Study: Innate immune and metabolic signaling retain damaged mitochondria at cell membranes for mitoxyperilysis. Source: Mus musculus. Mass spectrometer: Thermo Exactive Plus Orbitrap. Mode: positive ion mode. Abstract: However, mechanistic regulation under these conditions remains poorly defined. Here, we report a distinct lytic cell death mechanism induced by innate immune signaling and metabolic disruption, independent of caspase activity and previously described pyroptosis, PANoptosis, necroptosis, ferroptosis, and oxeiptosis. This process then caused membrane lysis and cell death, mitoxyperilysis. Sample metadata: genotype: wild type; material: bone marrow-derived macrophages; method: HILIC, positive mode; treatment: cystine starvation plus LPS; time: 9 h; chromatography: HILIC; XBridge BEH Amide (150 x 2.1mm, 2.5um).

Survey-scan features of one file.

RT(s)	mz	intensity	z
903	672.5146	3.6e5	-
903	730.4725	3.5e5	-
903	894.3620	3.1e5	-
903	476.9039	2.2e5	-
903	188.1223	2.1e5	-
905	494.6455	2.7e6	-
905	243.0728	1.1e6	-
905	544.6162	8.9e5	-
905	320.7694	8.5e5	-
905	802.4895	8.1e5	-
905	496.6426	7.3e5	-
905	213.1094	6.4e5	-
905	554.6004	5.1e5	-
905	438.6837	4.6e5	-
905	245.0697	3.7e5	-
905	289.1149	2.9e5	-
905	790.4267	2.6e5	-
907	260.8141	2.5e6	-
907	746.5288	2.3e6	-
907	748.5245	2.2e6	-
907	686.5725	2.0e6	-
907	806.4837	1.9e6	-
907	804.4866	1.7e6	-
907	634.6058	1.7e6	-
907	808.4808	1.5e6	-
907	692.5635	1.5e6	-
907	744.5316	1.3e6	-
907	750.5214	1.2e6	-
907	518.6900	1.2e6	-
907	142.9004	1.1e6	-
907	378.7279	9.5e5	-
907	810.4778	7.2e5	-
907	684.5753	7.1e5	-
907	402.7722	5.8e5	-
907	752.5187	5.7e5	-
907	864.4418	5.5e5	-
907	131.9296	5.0e5	-
907	440.7241	5.0e5	-
907	172.9562	4.9e5	-
907	862.4443	4.7e5	-
907	267.0708	4.0e5	-
907	866.4383	4.0e5	-
907	380.7684	3.0e5	-
907	578.6448	3.0e5	-
907	868.4352	2.8e5	-
907	498.6831	2.7e5	-
907	262.8111	2.5e5	-
907	696.5577	2.3e5	-
907	245.0891	2.3e5	-
907	812.4750	2.2e5	-
907	111.0915	2.2e5	-
910	540.7376	2.5e6	-
910	598.6954	2.4e6	-
910	656.6533	2.3e6	-
910	592.7043	2.1e6	-
910	714.6112	2.0e6	-
910	710.6172	2.0e6	-
910	342.8168	2.0e6	-
910	770.5719	1.8e6	-
910	206.8935	1.6e6	-
910	650.6622	1.2e6	-
910	796.6135	1.2e6	-
910	208.8906	1.0e6	-
910	658.6503	1.0e6	-
910	852.5743	8.2e5	-
910	406.8101	8.0e5	-
910	600.6924	7.8e5	-
910	284.8584	6.2e5	-
910	297.0813	6.1e5	-
910	798.6108	5.6e5	-
910	80.9285	5.0e5	-
910	542.7344	4.8e5	-
910	462.7718	3.2e5	-
910	319.2598	3.0e5	-
912	688.8804	2.0e6	-
912	388.9086	1.8e6	-
912	232.9348	1.8e6	-
912	470.9117	1.4e6	-
912	394.9432	1.3e6	-
912	255.1309	5.5e5	-
912	336.9113	4.7e5	-
912	459.0132	3.1e5	-
914	336.9849	1.8e6	-
914	172.9795	1.6e6	1
914	90.9765	1.4e6	-
914	476.9465	1.3e6	-
914	135.0027	9.6e5	-
914	276.0245	8.7e5	-
914	558.9489	8.4e5	-
914	852.8859	7.3e5	-
914	176.0656	6.7e5	-
914	451.9865	5.8e5	-
914	338.1074	4.9e5	-
914	533.9899	4.6e5	-
914	104.9636	3.9e5	-
914	768.0402	3.8e5	-
914	265.9985	3.7e5	-
914	289.9755	3.3e5	-
914	418.9145	1.9e5	-
914	456.3156	1.9e5	-
916	360.9558	2.2e6	-
916	278.9530	1.9e6	-
916	625.9878	1.7e6	1
916	155.9740	1.7e6	-
916	146.0187	1.5e6	-
916	859.9729	1.4e6	1
916	98.5119	1.4e6	-
916	522.0339	1.4e6	-
916	604.0365	1.2e6	-
916	299.0081	1.2e6	-
916	287.9803	1.0e6	-
916	606.9649	1.0e6	-
916	144.9820	9.2e5	-
916	197.0006	7.8e5	-
916	440.0305	7.3e5	-
916	341.9960	6.7e5	-
916	686.0375	6.6e5	-
916	177.9907	6.6e5	-
916	626.4898	6.1e5	2
916	244.0785	6.1e5	-
916	779.4711	5.6e5	-
916	656.4680	5.6e5	-
916	110.0199	5.5e5	-
916	152.9483	4.9e5	-
916	340.0709	3.9e5	-
916	199.0010	3.9e5	-
916	247.0040	3.8e5	-
916	280.9533	3.8e5	-
916	886.9585	3.6e5	-
916	154.9772	3.5e5	-
916	89.5066	3.2e5	-
916	196.9505	3.2e5	-
916	823.9866	3.2e5	-
916	154.9464	3.0e5	-
916	583.9975	2.9e5	-
916	98.0134	2.5e5	-
916	748.0021	2.2e5	-
916	284.9926	2.1e5	-
916	189.0017	2.0e5	-
919	203.0523	2.1e6	-
919	666.9896	2.0e6	2
919	831.4966	1.7e6	2
919	524.9622	1.6e6	-
919	790.4947	1.5e6	2
919	359.1155	7.9e5	-
919	277.1127	5.9e5	-
919	369.9831	4.2e5	-
919	615.9913	4.2e5	-
919	113.9635	4.0e5	-
919	181.0833	3.6e5	-
919	441.1184	3.5e5	-
919	364.9514	3.1e5	-
919	713.0050	2.3e5	-
919	576.9664	2.3e5	-
919	161.9879	2.1e5	-
921	749.4925	1.4e6	2
921	584.9868	8.8e5	1
921	638.5116	5.9e5	2
921	293.2442	2.9e5	-
921	605.1246	2.8e5	-
921	100.1119	2.3e5	-
921	194.1343	2.0e5	-
923	74.0963	1.9e6	-
923	708.4920	1.3e6	2
923	209.1144	8.8e5	-
923	372.1106	8.3e5	-
923	411.1079	7.9e5	-
923	268.8830	6.7e5	-
923	268.1260	5.5e5	-
923	657.1166	5.3e5	-
923	575.1140	4.9e5	-
923	157.9745	4.6e5	-
923	213.1458	3.8e5	-
923	128.9533	3.8e5	-
923	493.1113	3.3e5	-
923	129.0521	3.1e5	-
923	208.1904	3.0e5	-
923	193.0833	2.9e5	-
923	627.0193	2.3e5	-
923	529.0226	2.3e5	-
923	463.0144	2.3e5	-
923	608.9658	2.2e5	-
923	585.4883	2.2e5	-
923	139.9877	2.1e5	-
923	663.9892	2.0e5	-
923	528.9584	2.0e5	-
925	843.5174	2.5e6	-
925	582.9938	2.0e6	-
925	746.9990	1.1e6	-
925	442.9588	1.1e6	-
925	688.9666	7.4e5	-
925	290.1080	5.6e5	-
925	393.2965	5.4e5	-
925	362.9560	5.4e5	-
925	795.0073	5.0e5	-
925	436.0109	4.7e5	-
925	523.9655	3.7e5	-
925	359.9590	3.6e5	-
925	597.5113	3.1e5	-
925	700.1213	2.9e5	-
925	104.9807	2.3e5	-
925	444.9594	2.3e5	-
928	167.0313	2.7e6	-
928	884.5196	2.6e6	-
928	763.0184	2.5e6	-
928	425.2135	2.2e6	-
928	761.5149	2.1e6	-
928	638.0104	1.8e6	1
928	472.1134	1.6e6	-
928	664.9964	1.5e6	1
928	390.1101	1.5e6	-
928	679.5127	1.2e6	-
928	829.0016	9.8e5	-
928	554.1158	8.7e5	-
928	873.4970	6.4e5	-
928	105.0204	4.4e5	-
928	877.0102	3.8e5	2
928	836.0083	3.7e5	-
928	141.1384	3.2e5	-
928	187.0624	3.1e5	-
928	104.9643	2.8e5	-
928	190.0254	2.3e5	-
928	269.0461	2.3e5	-
928	84.1235	2.2e5	-
928	221.1144	2.1e5	-
928	433.2406	1.9e5	-
928	76.4788	1.9e5	-
928	423.9990	1.9e5	-
930	345.0999	2.4e6	-
930	233.0867	2.0e6	-
930	140.0680	2.0e6	-
930	82.9448	1.8e6	-
930	315.0894	1.4e6	-
930	427.1031	1.2e6	-
930	673.1114	9.4e5	-
930	211.1050	8.7e5	-
930	509.1061	8.4e5	-
930	64.0159	5.3e5	-
930	123.0027	3.2e5	-
930	525.9656	2.9e5	-
930	502.0173	2.8e5	-
930	269.0436	2.4e5	-
932	736.0692	2.7e6	1
932	241.1154	2.3e6	-
932	818.0720	1.9e6	-
932	822.4892	7.7e5	1
932	699.4852	7.4e5	-
932	234.0265	7.2e5	-
932	863.4899	6.7e5	-
932	466.0170	5.1e5	-
932	338.0111	4.7e5	-
932	302.0109	4.0e5	-
932	384.0139	2.7e5	-
934	752.5083	2.0e6	2
934	247.1023	1.6e6	-
934	719.9606	1.6e6	-
934	225.1205	1.5e6	-
934	801.9630	1.3e6	1
934	883.9661	9.1e5	-
934	329.1051	9.0e5	-
934	475.9497	7.8e5	-
934	781.4878	6.7e5	-
934	267.0708	5.8e5	-
934	639.9545	5.5e5	-
934	72.0807	4.9e5	-
934	617.4829	3.9e5	-
934	257.1718	3.1e5	-
934	630.0222	3.0e5	-
934	863.9923	2.9e5	-
934	547.1199	2.7e5	-
934	418.0137	2.6e5	-
934	647.9873	2.4e5	-
934	207.0989	2.3e5	-
934	237.1456	2.3e5	-
934	666.0225	2.2e5	-
936	791.9881	2.4e6	-
936	126.0218	2.3e6	-
936	309.9466	2.2e6	-
936	473.9529	2.2e6	-
936	719.0595	2.1e6	-
936	702.0499	1.9e6	-
936	637.9578	1.8e6	-
936	170.9850	1.8e6	-
936	785.0054	1.7e6	2
936	391.9496	1.6e6	-
936	873.9909	1.6e6	-
936	867.0079	1.5e6	-
936	703.0030	1.3e6	-
936	801.0622	1.3e6	-
936	620.0475	1.3e6	-
936	776.5006	1.2e6	-
936	420.0141	1.2e6	-
936	670.5073	1.1e6	2
936	538.0458	9.4e5	-
936	211.0121	9.2e5	-
936	383.1130	8.9e5	-
936	557.9523	8.7e5	-
936	256.0085	7.2e5	-
936	826.5091	7.2e5	-
936	311.9436	7.1e5	-
936	883.0649	7.0e5	-
936	393.9465	7.0e5	-
936	227.9440	6.9e5	-
936	248.0262	6.7e5	-
936	455.0438	6.7e5	-
936	629.5054	5.9e5	-
936	319.9753	5.7e5	-
936	118.0861	5.6e5	-
936	822.0418	5.6e5	-
936	412.0320	4.8e5	-
936	313.0659	4.5e5	-
936	377.0608	2.5e5	-
936	895.5374	2.1e5	-
936	629.1210	2.0e5	-
939	390.0501	2.7e6	-
939	793.5104	2.1e6	2
939	875.5132	2.1e6	1
939	711.5076	1.5e6	2
939	308.0472	1.2e6	-
939	835.0142	1.1e6	-
939	494.0355	1.1e6	-
939	740.4876	7.1e5	-
939	781.0372	5.5e5	-
939	819.0752	4.4e5	-
939	700.4846	3.7e5	-
939	258.0038	3.6e5	-
939	298.0211	3.5e5	-
939	574.0693	2.6e5	-
941	876.0138	9.8e5	-
941	636.0586	8.2e5	-
941	472.0535	7.8e5	-
941	830.5444	6.2e5	-
941	554.0556	5.4e5	-
941	748.5405	5.3e5	-
941	740.0415	5.2e5	-
941	871.5448	4.9e5	-
941	718.0603	4.9e5	-
941	373.1003	3.4e5	-
941	658.0402	3.4e5	-
941	236.0220	3.2e5	-
941	223.0936	3.0e5	-
941	320.0030	2.3e5	-
941	666.5394	1.9e5	-
943	789.5423	5.9e5	-
943	832.5317	4.3e5	-
943	626.9869	3.6e5	-
943	253.9737	2.8e5	-
943	693.0269	2.5e5	-
943	626.4882	2.3e5	-
943	750.5270	2.3e5	-
945	390.1100	2.6e6	-
945	472.1133	2.3e6	-
945	830.9948	1.9e6	-
945	582.9938	1.5e6	-
945	193.1309	1.4e6	-
945	820.9692	1.4e6	-
945	554.1158	1.3e6	-
945	652.0509	1.1e6	-
945	666.9892	8.6e5	-
945	770.9686	6.3e5	-
945	682.0184	5.8e5	-
945	185.0485	5.2e5	-
945	795.0072	4.9e5	-
945	104.9638	4.4e5	-
945	852.9715	4.2e5	-
945	186.9276	2.9e5	-
945	327.9596	2.2e5	-
945	391.0557	2.1e5	-
945	349.1202	1.9e5	-
948	570.0484	1.8e6	1
948	748.9906	1.6e6	-
948	488.0459	1.5e6	-
948	664.9964	1.3e6	-
948	406.0427	1.1e6	-
948	734.0534	9.1e5	-
948	790.4946	7.7e5	1
948	185.1817	5.4e5	-
948	816.0563	5.2e5	-
948	105.0208	4.7e5	-
948	242.0370	4.5e5	-
948	188.1221	3.3e5	-
948	90.6390	2.5e5	-
948	340.0709	2.4e5	-
948	739.9702	2.3e5	-
948	432.7661	2.2e5	-
948	777.9690	2.1e5	-
948	874.0335	2.0e5	-
948	607.9685	2.0e5	-
948	668.4900	1.9e5	-
950	829.0013	9.5e5	1
950	269.1150	7.7e5	-
950	625.9868	6.6e5	-
950	203.0524	4.9e5	-
950	832.4959	3.9e5	-
950	639.0132	3.7e5	-
950	251.0431	3.5e5	-
950	271.9723	3.1e5	-
950	84.1235	2.6e5	-
950	157.9745	2.5e5	-
950	680.5146	2.3e5	-
